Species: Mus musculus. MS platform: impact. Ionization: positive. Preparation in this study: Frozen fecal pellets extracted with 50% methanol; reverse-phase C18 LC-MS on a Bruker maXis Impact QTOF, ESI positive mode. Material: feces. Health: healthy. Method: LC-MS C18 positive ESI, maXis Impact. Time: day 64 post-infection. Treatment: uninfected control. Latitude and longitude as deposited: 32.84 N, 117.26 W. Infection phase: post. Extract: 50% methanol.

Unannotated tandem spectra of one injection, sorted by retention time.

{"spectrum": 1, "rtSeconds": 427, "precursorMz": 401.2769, "productMz": [95.091, 107.088, 121.104, 123.083, 135.087, 135.121, 137.062, 147.120, 151.079, 152.082, 159.120, 177.093, 189.092, 191.110, 192.115, 203.109, 205.126, 206.126], "ab": [36, 40, 28, 50, 29, 58, 28, 28, 999, 110, 41, 94, 41, 320, 45, 32, 120, 28]}

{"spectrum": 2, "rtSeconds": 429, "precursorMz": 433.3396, "productMz": [95.090, 107.091, 113.065, 121.105, 123.122, 133.103, 145.105, 147.120, 159.120, 161.137, 255.213, 256.218, 273.224, 274.228, 357.284, 413.348, 415.321, 433.335], "ab": [59, 78, 57, 80, 57, 79, 78, 196, 85, 204, 999, 232, 975, 226, 62, 76, 182, 54]}

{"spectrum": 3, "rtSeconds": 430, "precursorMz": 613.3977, "productMz": [89.064, 103.080, 117.098, 121.108, 131.075, 133.091, 189.115, 230.122, 319.227, 443.269, 577.377, 577.881, 578.385, 579.383, 609.380, 610.463, 611.388, 611.484], "ab": [67, 142, 93, 71, 766, 72, 59, 71, 87, 55, 999, 689, 360, 61, 100, 75, 64, 66]}

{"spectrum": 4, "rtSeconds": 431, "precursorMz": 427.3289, "productMz": [95.089, 109.106, 123.122, 135.085, 135.120, 149.136, 151.079, 152.082, 153.132, 165.095, 175.114, 177.094, 191.110, 192.114, 203.109, 205.126, 339.218, 357.234], "ab": [38, 29, 24, 25, 57, 24, 999, 121, 27, 54, 32, 54, 249, 27, 30, 93, 50, 39]}

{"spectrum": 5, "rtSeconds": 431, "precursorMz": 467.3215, "productMz": [98.989, 106.069, 120.085, 151.079, 152.080, 155.013, 173.024, 193.124, 194.131, 315.238, 316.230, 317.194, 317.246, 318.250, 464.305, 465.296], "ab": [33, 27, 28, 238, 38, 130, 28, 29, 69, 34, 30, 47, 999, 203, 61, 160]}

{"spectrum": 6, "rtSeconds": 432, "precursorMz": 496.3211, "productMz": [81.074, 95.089, 98.988, 109.105, 117.000, 121.107, 155.014, 156.018, 173.024, 211.037, 229.049, 465.336, 467.811, 493.295, 493.346, 494.298, 494.326, 496.314], "ab": [35, 79, 280, 29, 36, 36, 999, 49, 92, 27, 33, 29, 33, 51, 32, 37, 40, 985]}

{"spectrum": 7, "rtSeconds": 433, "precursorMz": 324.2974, "productMz": [67.061, 81.075, 83.091, 91.059, 93.074, 95.090, 105.075, 107.090, 109.105, 119.090, 121.105, 123.120, 133.106, 147.122, 161.136, 263.241, 306.282, 307.266], "ab": [228, 550, 180, 222, 278, 999, 176, 208, 504, 223, 237, 216, 310, 233, 166, 168, 959, 326]}

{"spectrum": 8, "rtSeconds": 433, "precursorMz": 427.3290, "productMz": [107.091, 109.105, 123.084, 123.123, 135.120, 149.136, 151.079, 152.082, 165.095, 175.115, 177.095, 189.166, 191.110, 203.107, 205.126, 321.211, 339.224, 357.233], "ab": [31, 29, 44, 38, 76, 36, 999, 108, 65, 30, 40, 33, 300, 28, 103, 28, 102, 73]}

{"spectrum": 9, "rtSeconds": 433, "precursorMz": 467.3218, "productMz": [149.101, 151.081, 155.014, 317.245, 318.251, 465.297], "ab": [203, 125, 338, 999, 157, 561]}

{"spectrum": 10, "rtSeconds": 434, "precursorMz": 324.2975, "productMz": [62.067, 67.060, 79.060, 81.075, 83.090, 91.060, 93.074, 95.090, 105.074, 107.090, 109.105, 119.090, 121.105, 133.105, 135.121, 147.121, 306.283, 307.268], "ab": [155, 228, 130, 748, 117, 180, 258, 999, 185, 202, 441, 164, 146, 242, 147, 151, 692, 235]}

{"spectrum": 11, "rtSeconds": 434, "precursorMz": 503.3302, "productMz": [103.079, 117.094, 131.075, 175.135, 192.051, 201.099, 255.157, 288.166, 389.255, 403.236, 461.269, 467.311, 467.814, 468.316, 468.819, 500.384, 501.352, 503.323], "ab": [23, 27, 72, 13, 14, 13, 14, 14, 14, 18, 32, 426, 267, 84, 17, 39, 49, 999]}

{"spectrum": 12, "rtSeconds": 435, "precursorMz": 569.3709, "productMz": [87.049, 103.044, 115.080, 117.095, 131.073, 165.094, 175.136, 176.139, 255.154, 303.145, 313.203, 361.184, 419.225, 477.270, 533.347, 533.855, 540.356, 540.858], "ab": [171, 265, 124, 999, 401, 172, 407, 150, 187, 124, 135, 398, 302, 317, 437, 508, 315, 306]}

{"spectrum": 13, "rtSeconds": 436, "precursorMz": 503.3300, "productMz": [99.085, 103.080, 131.075, 230.117, 327.178, 345.195, 403.233, 443.263, 447.296, 467.312, 467.697, 467.814, 468.314, 468.821, 500.335, 500.379, 501.350, 501.391], "ab": [28, 28, 166, 38, 26, 35, 28, 34, 24, 999, 25, 500, 172, 23, 36, 61, 82, 44]}

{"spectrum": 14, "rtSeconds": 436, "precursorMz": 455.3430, "productMz": [107.090, 115.041, 121.107, 135.121, 145.106, 147.118, 151.077, 161.138, 363.294], "ab": [94, 999, 152, 231, 96, 98, 125, 159, 171]}

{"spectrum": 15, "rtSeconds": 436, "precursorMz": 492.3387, "productMz": [97.105, 98.989, 103.079, 131.074, 147.121, 155.015, 173.023, 229.051, 255.165, 313.198, 327.186, 345.181, 371.247, 403.237, 409.238, 411.263, 461.273, 489.326], "ab": [62, 361, 65, 814, 65, 999, 80, 130, 82, 85, 126, 64, 64, 112, 74, 111, 91, 63]}

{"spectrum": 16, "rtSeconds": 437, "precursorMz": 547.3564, "productMz": [103.045, 117.095, 131.073, 175.135, 236.077, 317.157, 341.308, 375.199, 433.244, 487.281, 491.288, 505.318, 511.339, 511.850, 518.348, 518.845, 545.358, 547.349], "ab": [13, 25, 14, 25, 16, 16, 13, 17, 31, 43, 18, 15, 41, 12, 33, 13, 14, 999]}

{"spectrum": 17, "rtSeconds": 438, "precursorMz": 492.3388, "productMz": [95.091, 98.988, 103.080, 117.097, 131.074, 135.118, 155.014, 173.020, 189.125, 327.184, 403.231, 449.304, 461.269], "ab": [76, 233, 68, 95, 539, 53, 999, 57, 63, 73, 99, 65, 67]}

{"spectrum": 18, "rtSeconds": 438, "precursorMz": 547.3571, "productMz": [103.041, 104.111, 117.095, 175.133, 184.075, 236.076, 317.163, 375.201, 433.247, 487.282, 488.285, 491.281, 508.338, 511.335, 518.347, 518.857, 523.332, 545.363], "ab": [436, 739, 770, 297, 914, 410, 252, 337, 450, 999, 317, 473, 238, 371, 529, 385, 311, 286]}

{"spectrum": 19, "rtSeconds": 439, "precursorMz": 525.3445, "productMz": [86.101, 104.111, 117.096, 125.003, 157.106, 175.135, 184.077, 185.079, 203.098, 258.107, 331.176, 341.308, 389.217, 447.261, 496.332, 496.827, 505.295, 506.365], "ab": [58, 262, 34, 40, 34, 33, 999, 65, 27, 25, 26, 186, 32, 43, 76, 54, 26, 45]}

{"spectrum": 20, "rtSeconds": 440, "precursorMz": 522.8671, "productMz": [86.101, 99.086, 104.111, 117.093, 125.005, 175.133, 184.077, 185.082, 258.116, 331.216, 341.306, 389.218, 489.318, 489.829, 496.330, 496.831, 505.302, 506.361], "ab": [47, 31, 145, 36, 39, 48, 999, 48, 42, 27, 141, 43, 32, 37, 101, 31, 29, 33]}

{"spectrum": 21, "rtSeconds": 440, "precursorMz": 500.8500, "productMz": [131.076, 181.084, 230.117, 467.313, 467.812, 468.320, 497.839, 498.313, 499.328], "ab": [256, 84, 83, 999, 508, 111, 86, 124, 378]}

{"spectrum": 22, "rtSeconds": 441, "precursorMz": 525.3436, "productMz": [86.102, 104.111, 117.095, 125.004, 155.013, 184.077, 185.080, 313.199, 331.173, 341.308, 371.238, 389.217, 389.255, 447.261, 496.337, 496.834, 505.310, 506.362], "ab": [31, 189, 50, 59, 28, 999, 44, 34, 49, 147, 46, 62, 34, 53, 88, 63, 48, 72]}

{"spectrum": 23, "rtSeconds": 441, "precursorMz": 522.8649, "productMz": [86.100, 104.112, 117.061, 117.095, 125.002, 184.077, 185.079, 258.111, 313.205, 331.209, 341.306, 389.212, 389.254, 447.263, 496.336, 496.828, 505.300, 506.361], "ab": [43, 260, 63, 69, 65, 999, 97, 39, 41, 45, 117, 58, 44, 73, 133, 56, 83, 51]}

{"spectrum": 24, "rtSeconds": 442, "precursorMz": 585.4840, "productMz": [95.089, 109.105, 123.120, 131.074, 135.120, 161.135, 217.199, 235.208, 243.214, 253.218, 261.223, 262.227, 279.234, 280.238, 297.245, 567.466, 583.359, 583.859], "ab": [115, 146, 73, 108, 92, 81, 82, 95, 114, 74, 242, 71, 999, 247, 231, 72, 186, 121]}

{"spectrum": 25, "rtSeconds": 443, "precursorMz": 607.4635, "productMz": [117.094, 131.074, 137.102, 141.021, 165.094, 166.098, 205.124, 293.212, 337.237, 338.241, 339.243, 341.127, 429.371, 569.362, 569.859, 605.376, 605.876, 607.454], "ab": [11, 44, 9, 9, 484, 44, 9, 24, 293, 67, 11, 12, 10, 27, 10, 68, 35, 999]}

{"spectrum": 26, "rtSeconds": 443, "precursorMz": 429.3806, "productMz": [95.089, 107.091, 113.004, 122.077, 123.120, 135.086, 135.120, 137.099, 149.098, 151.080, 163.081, 165.094, 166.098, 169.030, 179.112, 205.127, 206.130, 255.217], "ab": [21, 27, 14, 16, 14, 18, 21, 44, 22, 50, 27, 999, 124, 25, 22, 50, 18, 20]}

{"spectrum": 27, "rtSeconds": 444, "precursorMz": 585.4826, "productMz": [95.090, 109.105, 121.105, 123.120, 131.073, 135.120, 161.136, 235.208, 243.215, 253.219, 261.223, 262.228, 279.234, 280.237, 297.244, 547.349, 583.360, 583.865], "ab": [164, 158, 98, 98, 132, 73, 98, 87, 101, 81, 237, 71, 999, 185, 196, 63, 174, 99]}

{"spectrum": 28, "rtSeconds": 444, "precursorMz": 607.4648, "productMz": [95.090, 103.080, 109.106, 117.095, 131.073, 147.121, 165.095, 166.097, 175.137, 277.222, 280.243, 293.214, 306.076, 337.236, 338.242, 569.367, 605.375, 605.874], "ab": [28, 29, 45, 42, 109, 30, 999, 81, 33, 31, 34, 101, 55, 691, 163, 56, 151, 101]}

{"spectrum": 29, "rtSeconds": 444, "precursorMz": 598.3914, "productMz": [59.056, 81.034, 103.044, 103.081, 117.095, 131.075, 175.138, 201.102, 233.176, 261.222, 279.232, 297.243, 419.230, 462.267, 562.373, 562.870, 563.371, 569.367], "ab": [72, 87, 78, 85, 182, 443, 121, 71, 83, 86, 282, 107, 92, 144, 999, 584, 113, 74]}

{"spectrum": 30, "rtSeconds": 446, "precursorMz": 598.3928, "productMz": [103.044, 108.091, 117.095, 131.075, 157.122, 175.137, 233.177, 279.229, 303.145, 361.181, 419.228, 562.374, 562.866, 563.375, 569.380, 570.382, 593.346, 595.306], "ab": [346, 244, 676, 611, 222, 440, 266, 298, 308, 368, 264, 999, 580, 278, 254, 246, 302, 264]}

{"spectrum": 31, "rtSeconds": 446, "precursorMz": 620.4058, "productMz": [99.085, 117.095, 131.076, 133.088, 148.007, 165.092, 175.135, 233.174, 353.200, 463.251, 521.302, 540.002, 579.334, 584.381, 584.888, 591.396, 591.896, 617.407], "ab": [412, 999, 621, 317, 338, 555, 513, 452, 380, 328, 325, 716, 418, 420, 494, 695, 338, 502]}

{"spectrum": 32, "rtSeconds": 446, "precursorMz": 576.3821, "productMz": [81.036, 103.043, 108.091, 117.094, 131.074, 133.094, 175.137, 189.115, 233.180, 375.204, 433.242, 540.358, 540.859, 541.357, 547.366, 547.865, 573.351], "ab": [132, 115, 111, 736, 526, 110, 285, 159, 119, 163, 110, 999, 610, 122, 138, 142, 122]}

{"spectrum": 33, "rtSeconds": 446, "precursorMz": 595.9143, "productMz": [103.043, 117.096, 131.073, 155.039, 157.128, 175.136, 193.067, 389.255, 419.225, 457.330, 462.265, 477.268, 535.305, 545.363, 562.365, 562.872, 569.376, 593.356], "ab": [407, 521, 535, 316, 352, 999, 323, 467, 511, 323, 415, 542, 378, 329, 840, 631, 545, 665]}

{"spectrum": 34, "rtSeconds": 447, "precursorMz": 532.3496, "productMz": [103.080, 117.095, 131.075, 189.116, 201.101, 259.133, 331.210, 389.257, 403.234, 447.295, 487.324, 496.331, 496.833, 497.333, 497.839, 505.342, 519.314, 529.348], "ab": [46, 40, 273, 33, 47, 30, 30, 49, 37, 39, 30, 999, 551, 148, 45, 37, 29, 50]}

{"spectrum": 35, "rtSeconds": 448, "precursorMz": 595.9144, "productMz": [103.043, 108.090, 115.079, 117.095, 131.073, 175.137, 193.065, 233.177, 313.203, 361.183, 419.223, 477.265, 525.344, 535.314, 562.377, 569.372, 569.886, 593.347], "ab": [577, 280, 290, 999, 257, 899, 481, 359, 244, 316, 738, 475, 335, 543, 437, 303, 430, 560]}

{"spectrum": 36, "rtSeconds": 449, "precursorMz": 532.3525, "productMz": [103.079, 117.097, 131.073, 201.099, 230.118, 259.140, 345.191, 389.255, 403.232, 443.263, 447.288, 461.273, 496.331, 496.834, 497.337, 497.835, 519.320, 530.346], "ab": [45, 38, 183, 30, 29, 31, 28, 48, 33, 27, 62, 37, 999, 571, 220, 57, 26, 32]}

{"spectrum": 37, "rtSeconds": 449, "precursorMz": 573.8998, "productMz": [81.037, 103.043, 117.095, 161.081, 175.137, 233.175, 276.068, 277.066, 313.203, 313.278, 375.201, 433.242, 447.291, 491.282, 547.369, 547.875, 549.324, 570.888], "ab": [291, 646, 999, 236, 494, 362, 670, 248, 236, 272, 603, 691, 231, 443, 784, 613, 346, 281]}

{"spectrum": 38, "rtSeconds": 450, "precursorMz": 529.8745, "productMz": [103.081, 117.096, 131.075, 175.135, 189.113, 201.099, 255.155, 259.144, 327.179, 403.230, 461.273, 496.332, 496.834, 497.336, 497.842, 505.333, 527.355], "ab": [33, 81, 251, 49, 36, 35, 28, 38, 37, 35, 34, 999, 446, 134, 57, 48, 34]}

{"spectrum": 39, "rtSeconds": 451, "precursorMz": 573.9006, "productMz": [95.090, 99.085, 103.044, 117.097, 133.106, 175.134, 255.160, 276.067, 313.201, 313.278, 371.239, 375.200, 433.241, 491.276, 540.353, 547.366, 549.324, 571.402], "ab": [355, 430, 557, 999, 389, 501, 308, 691, 383, 464, 286, 380, 302, 349, 339, 738, 342, 305]}

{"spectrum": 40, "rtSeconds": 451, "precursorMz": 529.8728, "productMz": [59.055, 117.098, 131.074, 174.093, 201.102, 230.124, 389.251, 447.297, 496.275, 496.333, 496.832, 497.338, 528.346], "ab": [51, 68, 258, 45, 81, 57, 74, 53, 61, 999, 347, 120, 43]}

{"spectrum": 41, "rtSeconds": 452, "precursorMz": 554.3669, "productMz": [87.048, 99.087, 117.094, 131.076, 145.090, 157.128, 175.136, 255.159, 273.167, 313.198, 313.277, 371.240, 389.218, 447.258, 505.298, 518.848, 525.351, 525.857], "ab": [308, 231, 212, 258, 385, 263, 433, 220, 223, 523, 637, 292, 425, 521, 406, 236, 999, 436]}

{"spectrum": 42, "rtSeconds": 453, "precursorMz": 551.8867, "productMz": [117.096, 118.099, 175.096, 175.137, 233.178, 313.201, 313.277, 331.173, 389.216, 447.263, 505.299, 518.346, 525.348, 525.853, 550.313], "ab": [999, 248, 350, 493, 506, 312, 834, 566, 398, 611, 439, 391, 818, 760, 267]}

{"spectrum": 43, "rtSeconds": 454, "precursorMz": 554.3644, "productMz": [117.058, 117.094, 145.091, 175.136, 233.180, 313.197, 313.275, 331.178, 389.218, 389.254, 447.257, 447.288, 448.275, 505.299, 525.352, 525.849, 526.356, 554.357], "ab": [15, 22, 24, 15, 12, 15, 52, 12, 22, 11, 17, 13, 11, 11, 39, 25, 16, 999]}

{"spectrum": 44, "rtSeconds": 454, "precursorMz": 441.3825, "productMz": [95.088, 105.073, 107.090, 119.089, 121.103, 133.106, 135.120, 147.120, 149.100, 161.136, 163.153, 165.094, 166.099, 175.149, 189.167, 201.168, 203.183, 205.124], "ab": [196, 176, 297, 352, 249, 213, 475, 347, 156, 280, 277, 999, 165, 143, 158, 203, 394, 380]}

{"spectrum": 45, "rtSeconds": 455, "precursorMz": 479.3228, "productMz": [133.090, 165.096, 187.040, 306.285, 327.192, 328.205, 395.263], "ab": [281, 547, 434, 390, 999, 448, 368]}

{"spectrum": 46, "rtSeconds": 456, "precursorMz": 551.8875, "productMz": [87.049, 99.086, 117.058, 117.095, 145.090, 175.136, 313.205, 313.278, 389.217, 447.259, 448.255, 505.306, 525.358, 525.855, 526.355], "ab": [264, 238, 222, 551, 566, 295, 209, 999, 417, 495, 220, 400, 697, 644, 255]}

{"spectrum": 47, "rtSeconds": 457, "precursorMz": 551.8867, "productMz": [109.105, 117.059, 117.095, 131.074, 145.088, 175.136, 313.274, 331.175, 371.239, 389.215, 389.260, 447.259, 447.302, 505.300, 525.355, 525.857], "ab": [193, 536, 251, 273, 999, 343, 726, 197, 291, 324, 202, 569, 212, 320, 515, 534]}

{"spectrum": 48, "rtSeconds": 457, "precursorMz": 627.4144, "productMz": [103.043, 103.080, 117.096, 131.074, 133.090, 175.138, 233.178, 279.235, 317.178, 335.192, 361.187, 591.335, 591.388, 591.893, 592.407, 593.360, 598.397, 625.371], "ab": [208, 241, 363, 999, 192, 448, 343, 210, 192, 254, 203, 190, 892, 927, 273, 212, 192, 212]}

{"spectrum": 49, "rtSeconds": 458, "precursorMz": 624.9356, "productMz": [103.079, 117.094, 131.075, 165.094, 175.136, 233.179, 317.180, 455.986, 540.006, 558.017, 591.394, 591.893, 592.389, 621.416, 622.031, 623.035, 623.374, 623.409], "ab": [46, 96, 171, 50, 107, 83, 34, 45, 68, 42, 181, 144, 43, 56, 999, 165, 38, 58]}

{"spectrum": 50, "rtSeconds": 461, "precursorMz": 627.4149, "productMz": [87.049, 99.085, 103.043, 117.093, 157.107, 175.136, 186.127, 233.178, 335.190, 348.286, 361.183, 389.249, 419.229, 447.294, 477.267, 535.301, 593.348, 598.398], "ab": [271, 389, 451, 999, 297, 614, 353, 291, 333, 255, 377, 308, 555, 341, 383, 300, 270, 362]}

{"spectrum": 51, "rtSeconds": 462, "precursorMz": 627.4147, "productMz": [103.042, 108.087, 117.095, 147.069, 157.107, 175.136, 233.177, 303.144, 313.199, 361.185, 371.248, 419.232, 447.293, 477.272, 535.310, 593.346, 598.394, 598.900], "ab": [338, 155, 999, 218, 248, 771, 324, 155, 337, 486, 180, 363, 159, 450, 479, 413, 472, 347]}

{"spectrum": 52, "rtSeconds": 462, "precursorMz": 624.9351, "productMz": [108.090, 117.094, 157.108, 157.126, 175.135, 205.110, 233.179, 313.203, 361.186, 419.226, 477.271, 535.311, 540.003, 593.350, 598.407, 621.417, 622.029, 623.031], "ab": [93, 298, 72, 90, 193, 79, 126, 88, 123, 109, 92, 93, 118, 111, 83, 125, 999, 206]}

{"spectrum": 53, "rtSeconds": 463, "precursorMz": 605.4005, "productMz": [103.043, 117.094, 157.107, 165.094, 166.096, 175.133, 233.178, 265.046, 313.205, 371.240, 375.198, 431.386, 433.243, 459.248, 491.284, 549.323, 576.389, 576.887], "ab": [157, 305, 86, 999, 94, 130, 140, 85, 74, 101, 130, 106, 222, 69, 89, 114, 162, 96]}

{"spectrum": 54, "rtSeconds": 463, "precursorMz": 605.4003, "productMz": [87.047, 99.085, 103.044, 108.090, 115.079, 117.093, 157.107, 161.087, 165.094, 166.097, 175.136, 375.200, 389.251, 433.244, 491.279, 549.327, 576.389, 576.881], "ab": [84, 73, 138, 75, 77, 206, 68, 72, 999, 102, 200, 144, 93, 146, 92, 127, 199, 88]}

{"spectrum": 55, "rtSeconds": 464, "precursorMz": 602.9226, "productMz": [99.085, 103.042, 117.095, 165.095, 175.137, 186.129, 233.176, 313.202, 317.154, 375.199, 389.250, 431.395, 433.237, 459.256, 491.284, 549.324, 576.387, 576.890], "ab": [182, 276, 829, 999, 334, 235, 281, 172, 219, 268, 152, 150, 214, 158, 281, 334, 213, 152]}

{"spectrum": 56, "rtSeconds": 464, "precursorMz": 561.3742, "productMz": [99.086, 115.078, 117.093, 131.074, 145.091, 230.118, 403.232, 505.334, 519.314, 520.313, 525.354, 525.853, 526.355, 526.859, 558.033, 558.361, 559.319, 559.383], "ab": [47, 45, 66, 283, 50, 44, 131, 42, 89, 46, 999, 769, 181, 80, 73, 59, 71, 42]}

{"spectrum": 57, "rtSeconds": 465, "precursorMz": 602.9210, "productMz": [99.085, 103.044, 108.091, 117.094, 157.105, 165.092, 175.137, 233.179, 265.046, 313.203, 339.286, 433.245, 459.247, 491.282, 549.318, 576.384, 576.894, 599.402], "ab": [325, 317, 255, 999, 402, 504, 264, 419, 332, 395, 349, 349, 279, 482, 251, 459, 414, 349]}

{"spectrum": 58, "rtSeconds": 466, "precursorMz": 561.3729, "productMz": [87.050, 103.081, 117.095, 131.075, 145.088, 175.139, 201.102, 519.306, 525.355, 525.856, 526.358, 558.021, 558.361, 558.686, 559.396], "ab": [51, 51, 130, 283, 66, 90, 63, 61, 999, 418, 233, 190, 172, 53, 63]}

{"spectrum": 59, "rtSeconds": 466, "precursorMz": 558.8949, "productMz": [117.094, 131.075, 145.091, 157.123, 175.137, 230.125, 345.191, 505.331, 525.353, 525.858, 526.363, 557.365], "ab": [150, 352, 157, 79, 123, 78, 96, 114, 999, 602, 222, 123]}

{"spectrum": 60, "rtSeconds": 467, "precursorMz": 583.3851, "productMz": [99.086, 117.059, 117.096, 131.074, 145.089, 157.127, 175.135, 331.170, 339.293, 340.297, 389.220, 389.254, 447.253, 545.365, 554.376, 554.875, 563.343, 583.378], "ab": [13, 17, 53, 12, 68, 13, 15, 15, 88, 15, 16, 13, 17, 14, 30, 32, 16, 999]}
